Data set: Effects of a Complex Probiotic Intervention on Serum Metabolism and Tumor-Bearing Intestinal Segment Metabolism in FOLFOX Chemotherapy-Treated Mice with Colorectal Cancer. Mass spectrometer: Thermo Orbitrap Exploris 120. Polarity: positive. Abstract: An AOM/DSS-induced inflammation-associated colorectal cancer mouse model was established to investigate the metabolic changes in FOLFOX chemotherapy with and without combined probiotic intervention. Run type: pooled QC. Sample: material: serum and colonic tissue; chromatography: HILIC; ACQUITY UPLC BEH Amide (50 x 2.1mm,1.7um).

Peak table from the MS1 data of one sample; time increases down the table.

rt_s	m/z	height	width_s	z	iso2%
10	74.099	1.1e5	8	-	-
12	430.378	2.9e6	2	-	-
12	668.075	2.1e6	2	1	-
12	88.076	1.3e6	5	-	-
12	133.052	5.7e5	2	-	-
12	163.050	9.9e4	2	-	-
13	99.092	3.6e5	9	-	-
13	527.258	1.5e5	2	-	-
15	758.222	1.9e6	3	-	-
15	568.191	3.2e6	2	-	-
15	102.919	3.1e6	3	-	-
15	447.099	3.1e6	3	-	-
15	879.282	3.1e6	3	1	40
15	506.087	2.9e6	2	-	-
15	743.194	2.8e6	3	-	-
15	207.032	2.8e6	3	-	-
15	911.218	2.5e6	3	-	-
15	382.044	2.5e6	3	-	-
15	114.073	2.5e6	2	-	-
15	315.093	2.5e6	3	-	-
15	653.121	2.4e6	3	-	-
15	285.009	2.2e6	3	-	-
15	640.249	2.1e6	3	-	-
15	709.168	2.0e6	3	-	-
15	449.116	1.9e6	3	-	-
15	357.049	1.9e6	3	-	-
15	283.030	1.8e6	3	-	-
15	788.287	1.5e6	3	-	-
16	249.058	3.3e6	3	-	-
16	952.302	3.2e6	3	-	-
16	944.769	3.2e6	3	1	-
16	815.211	3.2e6	3	-	-
16	953.301	3.1e6	3	1	-
16	655.315	2.9e6	3	-	-
16	709.515	2.9e6	3	-	-
16	541.144	2.7e6	3	-	-
16	968.771	2.6e6	3	1	-
16	250.056	2.6e6	3	-	-
16	894.756	2.3e6	3	-	-
16	1026.321	2.3e6	3	1	66
16	918.754	2.1e6	2	-	-
16	782.186	1.9e6	3	-	-
16	812.654	1.9e6	2	-	-
16	174.040	1.7e6	3	-	-
16	110.922	1.7e6	3	-	-
16	871.179	1.5e6	3	1	-
16	111.144	1.5e6	2	-	-
16	111.033	1.4e6	2	-	-
17	109.101	2.0e6	3	-	-
18	326.254	1.7e6	3	-	-
19	752.559	3.2e6	3	1	-
19	745.556	2.4e6	2	-	-
19	778.573	2.3e6	3	-	-
19	769.554	1.7e6	2	-	-
19	764.523	1.4e6	2	-	-
19	720.589	1.3e6	3	-	-
19	87.736	1.1e6	3	-	-
19	828.606	8.0e5	2	1	-
19	873.560	7.1e5	2	-	-
19	847.540	5.3e5	3	-	-
20	809.648	3.0e6	3	-	-
20	785.654	2.7e6	3	-	-
20	803.602	1.6e6	5	-	-
20	799.670	1.5e6	3	1	-
20	727.575	1.5e6	3	-	-
20	757.622	1.3e6	3	-	-
20	218.211	9.7e5	3	-	-
20	780.588	9.7e5	5	-	-
20	833.650	8.1e5	3	-	-
20	90.410	6.5e5	3	-	-
20	535.036	6.2e5	2	-	-
20	140.002	5.3e5	3	-	-
20	755.612	4.7e5	3	-	-
20	81.290	3.5e5	3	-	-
21	689.559	1.9e6	3	1	-
21	725.558	1.7e6	3	-	-
21	741.530	1.5e6	3	1	-
21	78.287	1.0e6	3	-	-
21	874.784	1.0e6	3	1	-
21	426.357	8.8e5	3	-	-
21	835.663	7.5e5	3	-	-
21	717.591	7.3e5	3	-	-
21	901.805	5.6e5	2	1	-
21	801.687	4.5e5	3	-	-
21	876.799	3.9e5	3	-	-
21	259.151	6.7e5	4	-	-
21	347.221	6.3e5	5	-	-
21	435.394	3.3e5	3	-	-
22	237.170	2.4e6	5	-	-
22	172.133	1.7e6	5	-	-
22	90.091	5.1e5	13	-	-
22	684.203	3.6e5	11	-	-
22	298.085	2.8e5	3	-	-
22	87.055	2.7e5	8	-	-
23	346.168	2.5e6	3	-	-
23	316.145	9.5e5	3	-	-
23	99.092	9.5e5	8	-	-
23	114.066	8.7e5	6	-	-
23	99.055	4.8e5	11	-	-
23	132.102	3.9e5	10	-	-
